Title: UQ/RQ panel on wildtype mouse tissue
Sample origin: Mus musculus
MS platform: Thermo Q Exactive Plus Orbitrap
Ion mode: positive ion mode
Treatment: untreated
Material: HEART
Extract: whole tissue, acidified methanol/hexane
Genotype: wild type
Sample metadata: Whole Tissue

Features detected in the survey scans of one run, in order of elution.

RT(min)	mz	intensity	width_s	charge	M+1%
4.86	692.661	1.7e4	8	1	50
4.86	956.752	1.3e4	7	-	-
4.86	798.681	1.1e4	6	-	-
4.87	928.744	2.2e4	11	-	-
4.87	804.713	1.9e4	2	-	-
4.87	703.538	1.6e4	12	-	-
4.87	632.475	1.1e4	21	-	-
4.87	763.557	1.1e4	4	-	-
4.88	619.426	2.1e4	20	-	-
4.88	775.570	1.8e4	7	-	-
4.88	693.466	1.8e4	15	-	-
4.88	794.578	1.7e4	9	-	-
4.88	670.426	1.5e4	15	-	-
4.88	721.494	1.4e4	22	-	-
4.88	844.673	1.2e4	2	-	-
4.88	864.761	1.1e4	11	-	-
4.89	925.723	1.9e4	3	-	-
4.89	931.680	1.7e4	6	-	-
4.89	777.564	1.5e4	6	-	-
4.89	899.734	1.5e4	4	-	-
4.89	717.558	1.2e4	14	-	-
4.89	706.498	1.2e4	9	-	-
4.90	963.727	1.2e4	13	-	-
4.90	872.724	1.1e4	4	-	-
4.91	958.753	1.9e4	9	1	74
4.91	924.767	1.8e4	6	-	-
4.91	819.598	1.6e4	11	-	-
4.91	665.571	1.5e4	4	-	-
4.91	986.781	1.2e4	6	-	-
4.91	964.768	1.1e4	6	-	-
4.92	686.639	2.9e4	4	-	-
4.92	702.531	1.6e4	55	-	-
4.92	699.497	1.5e4	15	-	-
4.93	636.630	1.7e4	7	-	-
4.93	747.543	1.4e4	4	-	-
4.93	601.467	1.3e4	17	-	-
4.93	763.580	1.1e4	4	-	-
4.93	957.717	1.1e4	6	-	-
4.94	718.663	2.3e4	6	1	69
4.94	926.735	1.9e4	25	-	-
4.94	859.684	1.2e4	10	-	-
4.95	738.539	2.2e4	6	-	-
4.95	889.654	1.7e4	6	-	-
4.95	614.481	1.6e4	13	-	-
4.95	779.580	1.2e4	4	-	-
4.96	653.640	2.5e4	11	1	60
4.96	709.384	2.4e4	4	1	39
4.96	688.524	2.4e4	126	-	-
4.96	882.662	1.9e4	7	-	-
4.96	661.497	1.7e4	15	-	-
4.96	878.767	1.7e4	9	-	-
4.96	675.495	1.3e4	17	-	-
4.96	810.567	1.2e4	4	-	-
4.96	995.684	1.1e4	9	-	-
4.97	922.760	2.6e4	9	-	-
4.97	687.387	2.2e4	10	-	-
4.97	672.528	2.2e4	39	-	-
4.97	881.645	2.1e4	5	-	-
4.97	928.732	2.0e4	9	1	88
4.97	889.665	1.8e4	5	-	-
4.97	776.700	1.4e4	7	-	-
4.97	975.752	1.2e4	6	-	-
4.97	629.499	1.2e4	17	-	-
4.97	802.595	1.1e4	7	-	-
4.97	659.511	1.1e4	20	-	-
4.97	616.178	1.1e4	4	-	-
4.98	939.746	2.9e4	24	-	-
4.98	679.469	2.5e4	9	-	-
4.98	898.746	2.4e4	6	-	-
4.98	664.665	2.4e4	8	1	63
4.98	871.727	2.3e4	18	-	-
4.98	777.573	2.2e4	28	-	-
4.98	892.686	2.2e4	14	-	-
4.98	843.685	2.0e4	15	-	-
4.98	951.674	2.0e4	23	-	-
4.98	757.466	1.9e4	9	-	-
4.98	905.639	1.7e4	33	-	-
4.98	902.695	1.6e4	16	-	-
4.98	796.531	1.6e4	6	-	-
4.98	818.475	1.5e4	9	-	-
4.98	775.578	1.5e4	4	-	-
4.98	788.616	1.3e4	4	-	-
4.98	811.549	1.3e4	5	-	-
4.98	797.135	1.2e4	2	-	-
4.98	636.111	1.1e4	3	-	-
4.98	757.587	1.1e4	7	-	-
4.99	923.777	2.9e4	17	-	-
4.99	766.527	2.7e4	199	-	-
4.99	898.758	2.4e4	33	-	-
4.99	868.716	2.3e4	21	-	-
4.99	732.548	2.1e4	22	1	66
4.99	825.666	2.0e4	5	-	-
4.99	836.576	1.9e4	5	-	-
4.99	930.745	1.7e4	8	-	-
4.99	743.434	1.6e4	17	-	-
4.99	731.567	1.5e4	4	-	-
4.99	944.728	1.5e4	6	-	-
4.99	731.423	1.5e4	48	-	-
4.99	633.631	1.3e4	5	-	-
4.99	840.674	1.3e4	15	-	-
4.99	770.618	1.3e4	8	-	-
4.99	741.646	1.2e4	7	-	-
4.99	736.681	1.1e4	8	-	-
5.00	787.581	2.2e4	4	-	-
5.00	886.727	1.8e4	5	-	-
5.00	647.562	1.4e4	4	-	-
5.00	834.748	1.4e4	14	-	-
5.00	969.748	1.2e4	5	-	-
5.00	734.692	1.2e4	9	-	-
5.00	876.763	1.2e4	5	-	-
5.00	848.760	1.1e4	9	-	-
5.01	792.684	2.8e4	2	-	-
5.01	745.596	2.0e4	2	-	-
5.01	813.616	1.8e4	8	-	-
5.01	645.503	1.3e4	15	-	-
5.01	706.670	1.3e4	10	-	-
5.02	766.660	2.5e4	4	1	56
5.02	841.687	2.4e4	53	-	-
5.02	828.648	2.2e4	6	1	74
5.02	740.654	1.4e4	6	-	-
5.02	670.614	1.1e4	6	-	-
5.03	635.458	2.0e4	15	-	-
5.03	904.766	1.7e4	9	-	-
5.03	660.493	1.7e4	137	-	-
5.03	954.763	1.2e4	9	-	-
5.03	855.175	1.1e4	4	-	-
5.04	732.678	2.0e4	5	1	46
5.04	814.665	1.8e4	7	-	-
5.04	795.638	1.4e4	4	-	-
5.05	819.606	2.4e4	5	-	-
5.05	707.475	1.4e4	15	-	-
5.05	606.531	1.3e4	14	-	-
5.05	690.523	1.3e4	29	-	-
5.06	854.553	2.7e4	4	-	-
5.06	793.556	2.4e4	5	-	-
5.06	643.363	2.0e4	12	-	-
5.06	949.672	1.7e4	6	-	-
5.06	801.603	1.6e4	32	-	-
5.06	967.658	1.6e4	9	-	-
5.06	867.134	1.5e4	2	-	-
5.06	743.423	1.4e4	4	1	43
5.06	633.443	1.3e4	3	-	-
5.06	747.531	1.3e4	15	-	-
5.06	661.484	1.3e4	10	-	-
5.06	773.562	1.1e4	10	-	-
5.06	612.357	1.1e4	11	-	-
5.07	686.536	2.2e4	13	-	-
5.07	884.196	1.4e4	5	-	-
5.08	858.669	1.7e4	3	-	-
5.08	930.742	1.4e4	18	-	-
5.08	880.613	1.2e4	41	-	-
5.09	914.749	2.7e4	9	-	-
5.09	886.705	2.0e4	5	-	-
5.09	899.731	2.0e4	8	-	-
5.09	901.697	1.4e4	5	-	-
5.09	745.595	1.2e4	4	-	-
5.10	838.622	1.6e4	7	1	73
5.11	644.602	1.4e4	7	-	-
5.11	913.219	1.1e4	4	-	-
5.12	939.765	2.3e4	4	-	-
5.12	688.644	1.8e4	5	1	52
5.12	635.452	1.7e4	4	-	-
5.12	705.507	1.5e4	12	-	-
5.12	786.610	1.3e4	10	-	-
5.12	693.467	1.2e4	7	-	-
5.12	746.561	1.2e4	17	-	-
5.12	836.742	1.2e4	13	-	-
5.12	635.562	1.2e4	5	-	-
5.12	872.723	1.1e4	7	-	-
5.13	914.767	2.8e4	14	-	-
5.13	941.741	2.7e4	18	-	-
5.13	971.725	2.3e4	2	-	-
5.13	931.680	2.1e4	22	-	-
5.13	944.716	1.8e4	2	-	-
5.13	668.636	1.8e4	4	-	-
5.13	704.517	1.6e4	37	-	-
5.13	744.574	1.3e4	19	-	-
5.13	903.734	1.1e4	8	-	-
5.15	675.504	1.4e4	6	-	-
5.15	879.772	1.3e4	6	-	-
5.16	901.689	1.1e4	6	-	-
5.17	888.777	2.4e4	4	1	40
5.17	863.607	1.2e4	6	-	-
5.17	633.438	1.2e4	3	-	-
5.18	940.753	2.7e4	28	-	-
5.18	824.658	2.6e4	3	1	76
5.18	971.758	1.9e4	2	-	-
5.18	881.654	1.9e4	4	1	79
5.18	970.751	1.6e4	9	-	-
5.18	839.671	1.5e4	6	1	74
5.18	975.759	1.2e4	4	-	-
5.18	826.680	1.2e4	4	-	-
5.19	751.515	1.7e4	4	-	-
5.19	880.777	1.5e4	7	-	-
5.20	865.683	1.8e4	7	-	-
5.20	929.728	1.4e4	7	-	-
5.21	886.728	2.7e4	6	1	61
5.21	908.672	2.1e4	14	-	-
5.21	881.642	2.0e4	5	-	-
5.22	934.687	2.1e4	16	-	-
5.22	906.800	2.0e4	6	-	-
5.22	648.475	1.4e4	7	-	-
5.22	645.493	1.2e4	9	-	-
5.23	970.770	1.8e4	5	-	-
5.23	926.714	1.2e4	11	-	-
5.23	833.584	1.2e4	6	-	-
5.23	932.797	1.2e4	6	-	-
5.24	947.712	2.3e4	5	1	61
5.24	644.615	2.0e4	5	1	55
5.24	925.730	1.4e4	6	-	-
5.24	902.720	1.3e4	6	-	-
5.24	972.755	1.3e4	11	-	-
5.24	811.559	1.1e4	9	-	-
5.25	932.815	1.6e4	4	-	-
5.25	796.543	1.5e4	9	-	-
5.25	689.519	1.1e4	10	-	-
5.26	886.713	2.5e4	5	-	-
5.26	938.745	2.5e4	12	-	-
5.26	920.709	2.3e4	5	-	-
5.26	861.491	2.2e4	14	-	-
5.26	965.670	2.0e4	6	-	-
5.26	818.454	1.9e4	16	-	-
5.26	819.599	1.7e4	18	-	-
5.26	743.434	1.7e4	47	-	-
5.26	857.660	1.7e4	7	-	-
5.26	953.728	1.6e4	23	-	-
5.26	788.627	1.6e4	9	-	-
5.26	707.479	1.5e4	9	-	-
5.26	774.588	1.3e4	5	-	-
5.26	666.457	1.2e4	18	-	-
5.26	770.606	1.2e4	8	-	-
5.26	773.579	1.1e4	4	-	-
5.27	679.479	2.2e4	22	-	-
5.27	643.363	2.1e4	32	-	-
5.27	605.402	1.9e4	5	-	-
5.27	899.754	1.5e4	6	-	-
5.28	814.661	1.6e4	14	1	69
5.28	946.745	1.2e4	3	-	-
5.29	605.411	2.1e4	60	-	-
5.29	882.658	1.7e4	8	-	-
5.29	673.518	1.4e4	21	-	-
5.29	655.600	1.3e4	7	-	-
5.29	889.654	1.3e4	18	-	-
5.29	674.508	1.2e4	12	-	-
5.30	776.570	2.1e4	70	-	-
5.30	864.778	2.1e4	9	-	-
5.30	941.736	1.7e4	6	-	-
5.30	667.698	1.6e4	4	-	-
5.30	753.514	1.5e4	7	-	-
5.31	753.500	1.6e4	23	-	-
5.31	951.685	1.6e4	2	-	-
5.31	693.465	1.3e4	9	-	-
5.31	930.769	1.2e4	4	-	-
5.32	690.195	1.2e4	4	-	-
5.32	844.708	1.1e4	7	-	-
5.33	726.462	1.3e4	6	-	-
5.34	916.814	2.2e4	9	-	-
5.34	614.490	2.1e4	49	-	-
5.34	834.597	1.8e4	6	-	-
5.34	732.562	1.6e4	4	-	-
5.34	680.668	1.6e4	12	1	51
5.35	796.650	2.6e4	3	-	-
5.35	791.545	2.2e4	82	-	-
5.35	647.476	1.7e4	14	-	-
5.35	866.686	1.7e4	4	-	-
5.35	762.567	1.4e4	8	-	-
5.35	707.484	1.4e4	3	-	-
5.35	744.576	1.3e4	17	-	-
5.35	860.739	1.3e4	5	-	-
5.35	751.520	1.2e4	5	-	-
5.36	761.588	2.7e4	5	-	-
5.36	813.625	1.2e4	25	-	-
5.37	963.682	2.4e4	3	-	-
5.37	865.667	1.5e4	7	-	-
5.38	888.778	2.8e4	21	-	-
5.38	732.545	1.3e4	11	-	-
5.38	696.656	1.3e4	14	-	-
5.39	881.650	2.0e4	10	-	-
5.39	843.700	1.6e4	6	-	-
5.39	658.636	1.2e4	6	-	-
5.40	862.760	1.9e4	15	1	57
5.40	633.453	1.3e4	4	-	-
5.40	999.758	1.2e4	5	-	-
5.41	922.757	2.7e4	6	-	-
5.41	623.506	1.8e4	5	1	53
5.41	908.664	1.8e4	7	-	-
5.41	601.455	1.6e4	4	-	-
5.42	886.710	2.2e4	17	-	-
5.42	687.382	1.6e4	4	-	-
5.42	635.454	1.1e4	5	-	-
5.43	938.730	2.4e4	10	-	-
5.43	866.703	2.1e4	9	-	-
5.43	619.432	2.0e4	16	-	-
5.43	865.688	1.9e4	4	-	-
5.43	693.452	1.9e4	21	-	-
5.43	926.716	1.6e4	5	-	-
5.43	738.543	1.5e4	14	-	-
5.43	942.702	1.5e4	8	-	-
5.43	845.620	1.2e4	7	1	79
5.43	705.501	1.2e4	4	-	-
5.44	889.786	1.7e4	6	-	-
5.44	629.493	1.3e4	25	-	-
5.44	855.739	1.2e4	11	-	-
5.44	864.762	1.1e4	3	-	-
5.44	618.610	1.1e4	3	-	-
5.45	794.562	1.3e4	3	-	-
5.45	760.575	1.3e4	3	1	76
5.45	793.563	1.3e4	4	-	-
5.45	666.458	1.2e4	10	-	-
5.45	857.657	1.1e4	4	-	-
5.46	924.744	2.6e4	9	-	-
5.46	947.795	2.3e4	3	-	-
5.46	661.491	1.2e4	10	-	-
5.46	788.619	1.1e4	8	-	-
5.47	928.740	2.7e4	7	-	-
5.47	929.720	2.4e4	10	-	-
5.47	927.728	2.4e4	7	-	-
5.47	977.729	1.7e4	12	-	-
5.47	619.423	1.7e4	5	-	-
5.47	648.496	1.6e4	2	-	-
5.47	727.456	1.1e4	6	-	-
5.47	746.550	1.1e4	4	-	-
5.48	635.466	1.8e4	6	-	-
5.48	744.576	1.2e4	30	-	-
5.49	941.698	2.7e4	7	-	-
5.49	993.702	2.2e4	15	-	-
5.49	902.695	1.3e4	4	-	-
5.49	656.522	1.2e4	29	-	-
5.50	696.662	1.3e4	16	-	-
5.50	677.479	1.2e4	6	-	-
5.53	925.706	2.3e4	5	-	-
5.53	840.681	1.6e4	5	-	-
5.53	837.596	1.3e4	20	-	-
5.54	823.583	2.1e4	4	-	-
5.54	793.581	1.6e4	8	-	-
5.54	762.559	1.2e4	9	-	-
5.55	931.686	2.0e4	7	-	-
5.55	858.673	1.9e4	14	-	-
5.55	882.671	1.8e4	10	-	-
5.55	934.691	1.8e4	20	-	-
5.55	679.472	1.7e4	7	-	-
5.55	649.442	1.5e4	7	-	-
5.55	786.600	1.4e4	38	-	-
5.55	673.508	1.2e4	4	-	-
5.56	699.403	2.0e4	33	-	-
5.56	760.580	1.8e4	96	-	-
5.56	887.696	1.6e4	6	-	-
5.56	818.474	1.4e4	70	-	-
5.56	732.553	1.4e4	25	-	-
5.56	847.656	1.3e4	9	-	-
5.56	832.634	1.1e4	29	-	-
5.57	891.671	2.2e4	9	-	-
5.57	870.731	2.0e4	4	-	-
5.57	865.644	2.0e4	4	-	-
5.57	825.581	1.8e4	3	-	-
5.57	873.682	1.7e4	5	-	-
5.57	864.627	1.6e4	10	-	-
5.57	747.528	1.1e4	20	-	-
5.58	873.706	1.5e4	10	-	-
5.59	842.708	2.3e4	10	-	-
5.59	761.580	1.2e4	12	-	-
5.60	889.651	2.3e4	11	-	-
5.60	723.505	2.0e4	25	-	-
5.60	865.663	1.6e4	8	-	-
5.60	794.585	1.4e4	6	-	-
5.60	615.484	1.2e4	21	-	-
5.61	658.512	2.0e4	86	-	-
5.61	931.669	1.6e4	10	-	-
5.61	647.476	1.4e4	2	-	-
5.61	809.594	1.2e4	7	-	-
5.61	657.514	1.1e4	9	-	-
5.62	863.620	2.0e4	19	-	-
5.63	808.603	1.6e4	6	-	-
5.63	690.522	1.1e4	8	-	-
5.64	872.750	2.1e4	8	-	-
5.64	750.525	1.7e4	14	1	69
5.64	810.553	1.4e4	6	-	-
5.64	785.590	1.3e4	13	-	-
5.64	601.515	1.2e4	11	-	-
5.64	705.507	1.1e4	34	-	-
5.65	953.740	2.5e4	6	1	45
5.65	879.590	2.2e4	35	-	-
5.65	905.636	1.8e4	14	1	61
5.65	814.647	1.8e4	25	-	-
5.65	836.591	1.5e4	6	-	-
5.65	652.658	1.5e4	7	1	47
5.65	649.517	1.3e4	2	-	-
5.66	679.484	2.3e4	14	-	-
5.66	881.653	1.7e4	10	1	88
5.66	940.745	1.6e4	7	-	-
5.66	638.648	1.5e4	18	1	52
5.66	929.716	1.4e4	4	-	-
5.66	799.586	1.1e4	14	-	-
5.67	702.535	1.6e4	146	-	-
5.67	918.826	1.3e4	9	-	-
5.67	749.537	1.1e4	15	-	-
5.68	993.723	2.3e4	9	1	50
5.68	810.570	1.8e4	9	-	-
5.68	647.470	1.4e4	6	-	-
5.68	623.507	1.2e4	14	1	62
